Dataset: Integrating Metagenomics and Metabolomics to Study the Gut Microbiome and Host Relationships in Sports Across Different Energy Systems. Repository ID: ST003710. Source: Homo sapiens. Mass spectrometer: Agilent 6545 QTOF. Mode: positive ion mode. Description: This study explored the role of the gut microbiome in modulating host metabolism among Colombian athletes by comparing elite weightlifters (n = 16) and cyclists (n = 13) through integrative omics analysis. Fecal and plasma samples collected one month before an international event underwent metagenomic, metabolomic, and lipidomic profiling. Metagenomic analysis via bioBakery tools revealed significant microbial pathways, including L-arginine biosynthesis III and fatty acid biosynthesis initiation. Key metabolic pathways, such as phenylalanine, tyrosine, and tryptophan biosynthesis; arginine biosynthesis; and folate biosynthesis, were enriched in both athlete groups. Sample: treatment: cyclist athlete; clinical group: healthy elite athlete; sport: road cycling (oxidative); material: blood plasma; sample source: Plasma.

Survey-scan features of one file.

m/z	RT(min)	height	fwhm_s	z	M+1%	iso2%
206.916	0.16	1.3e3	25	-	-	-
88.941	0.32	1.1e3	24	-	-	-
79.007	0.34	1.3e3	14	-	-	-
165.055	0.37	1.1e3	18	-	-	-
84.938	0.50	1.7e3	6	-	-	-
101.940	0.52	1.1e3	13	-	-	-
60.996	0.54	4.7e3	4	-	-	-
110.071	0.55	7.3e3	6	-	-	-
959.965	0.55	6.9e3	4	-	-	-
978.681	0.55	1.9e3	5	-	-	-
850.726	0.57	1.7e3	4	-	-	-
405.948	0.62	3.0e3	5	-	-	-
164.930	0.62	2.4e3	4	-	-	-
175.119	0.62	2.0e3	7	-	-	-
85.029	0.64	7.1e3	3	-	-	-
959.199	0.64	6.4e3	3	-	-	-
146.118	0.64	4.8e3	4	-	-	-
389.974	0.64	3.6e3	4	-	-	-
225.085	0.64	2.7e3	4	-	-	-
271.090	0.64	2.2e3	4	-	-	-
138.055	0.64	2.1e3	7	-	-	-
107.049	0.64	1.7e3	4	-	-	-
142.086	0.65	7.1e3	5	-	-	-
682.064	0.65	6.2e3	4	-	-	-
990.127	0.65	5.4e3	4	1	38	27
119.049	0.65	5.0e3	4	-	-	-
188.079	0.65	4.8e3	11	-	-	-
698.036	0.65	3.4e3	5	-	-	-
923.220	0.65	3.3e3	5	-	-	-
485.359	0.65	3.2e3	4	-	-	-
98.097	0.65	3.2e3	3	-	-	-
241.155	0.65	2.9e3	4	-	-	-
367.992	0.65	2.9e3	6	-	-	-
264.988	0.65	2.6e3	7	-	-	-
126.030	0.65	2.3e3	3	-	-	-
130.086	0.65	2.0e3	3	-	-	-
937.207	0.65	1.9e3	4	-	-	-
355.012	0.65	1.1e3	8	-	-	-
294.135	0.67	7.1e3	9	-	-	-
116.071	0.67	7.1e3	6	-	-	-
